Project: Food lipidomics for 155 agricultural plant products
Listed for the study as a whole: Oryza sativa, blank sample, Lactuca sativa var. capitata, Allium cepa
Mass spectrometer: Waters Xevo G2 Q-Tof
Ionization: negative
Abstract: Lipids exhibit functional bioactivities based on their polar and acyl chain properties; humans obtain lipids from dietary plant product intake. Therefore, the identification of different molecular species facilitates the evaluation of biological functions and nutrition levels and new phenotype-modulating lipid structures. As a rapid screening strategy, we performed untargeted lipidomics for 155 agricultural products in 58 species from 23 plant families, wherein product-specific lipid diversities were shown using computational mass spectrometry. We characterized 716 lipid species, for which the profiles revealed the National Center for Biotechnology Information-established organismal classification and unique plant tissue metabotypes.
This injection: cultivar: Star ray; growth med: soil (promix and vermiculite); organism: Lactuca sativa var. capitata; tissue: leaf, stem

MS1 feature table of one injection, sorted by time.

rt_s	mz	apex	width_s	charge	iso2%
100	160.842	6.5e2	10	-	-
100	187.860	6.2e2	6	-	-
100	134.864	4.5e2	2	-	-
100	143.861	4.3e2	2	-	-
100	141.872	3.3e2	2	-	-
100	168.889	3.0e2	2	-	-
100	666.065	2.8e2	5	-	-
101	219.847	3.3e2	3	-	-
101	219.843	4.6e2	3	-	-
101	695.461	2.8e2	3	-	-
101	447.253	1.8e2	2	-	-
101	142.876	1.6e2	2	-	-
102	483.270	2.4e2	2	-	-
102	164.832	2.2e2	1	-	-
102	144.882	2.4e2	6	-	-
103	195.810	3.4e2	2	-	-
103	180.841	6.6e2	2	-	-
103	252.998	2.0e2	5	-	-
103	132.866	2.6e2	2	-	-
103	109.040	6.8e2	12	-	-
104	189.857	5.3e2	2	-	-
104	143.864	4.4e2	7	-	-
105	134.866	2.1e2	9	-	-
105	399.060	4.8e2	5	-	-
105	221.843	3.2e2	4	-	-
105	168.892	3.0e2	4	-	-
105	320.719	2.9e2	7	-	-
106	434.027	6.8e2	4	-	-
106	432.034	4.3e2	5	-	-
106	221.846	2.8e2	6	-	-
106	134.036	2.0e2	7	-	-
107	160.840	6.0e2	7	-	-
109	141.866	3.1e2	4	-	-
109	195.807	2.0e2	5	-	-
110	134.869	1.9e2	7	-	-
110	699.384	1.9e2	3	-	-
110	694.448	1.8e2	4	-	-
111	160.844	5.5e2	6	-	-
111	180.925	1.8e2	2	-	-
111	210.952	1.7e2	3	-	-
111	194.081	2.3e2	2	-	-
112	141.869	2.9e2	8	-	-
112	206.973	1.7e2	2	-	-
112	136.053	1.6e2	7	-	-
112	252.996	1.6e2	3	-	-
112	162.840	6.7e2	10	-	-
112	671.470	3.4e2	2	-	-
112	562.333	1.7e2	2	-	-
112	132.868	1.6e2	8	-	-
112	695.456	3.0e2	3	-	-
112	320.716	2.0e2	1	-	-
113	199.807	5.4e2	2	-	-
113	423.251	3.1e2	2	-	-
113	142.883	2.4e2	1	-	-
113	695.470	2.0e2	2	-	-
113	869.470	1.7e2	3	-	-
113	189.857	4.5e2	4	-	-
114	195.812	3.4e2	3	-	-
114	210.947	1.8e2	2	-	-
114	219.847	4.5e2	3	-	-
114	143.865	2.5e2	4	-	-
114	252.991	2.4e2	2	-	-
114	191.858	1.5e2	2	-	-
115	180.841	6.8e2	4	-	-
115	137.009	2.8e2	1	-	-
115	693.458	1.9e2	3	-	-
115	144.876	2.1e2	3	-	-
115	197.808	3.9e2	2	-	-
115	695.465	3.7e2	2	-	-
116	180.926	3.5e2	3	-	-
116	144.881	3.4e2	5	-	-
116	132.869	2.2e2	3	-	-
116	453.287	3.1e2	2	-	-
116	320.712	2.5e2	3	-	-
116	168.885	2.1e2	2	-	-
116	541.343	1.9e2	1	-	-
116	143.863	1.5e2	5	-	-
117	255.823	1.7e2	2	-	-
117	134.863	1.6e2	3	-	-
117	214.881	2.1e2	2	-	-
117	540.330	6.4e2	2	-	-
118	320.719	2.5e2	3	-	-
118	143.867	1.8e2	2	-	-
118	123.055	1.7e2	1	-	-
119	695.455	3.4e2	2	-	-
119	189.854	2.9e2	3	-	-
119	134.865	2.1e2	3	-	-
119	180.918	2.6e2	2	-	-
120	162.837	7.0e2	6	-	-
120	629.382	2.5e2	2	-	-
120	713.407	2.1e2	2	-	-
120	199.807	1.6e2	2	-	-
120	219.844	4.3e2	2	-	-
120	189.859	2.9e2	7	-	-
120	197.804	2.3e2	2	-	-
120	693.440	1.7e2	3	-	-
121	106.042	1.9e2	2	-	-
121	143.866	2.3e2	2	-	-
121	221.846	1.6e2	1	-	-
121	182.841	2.8e2	4	-	-
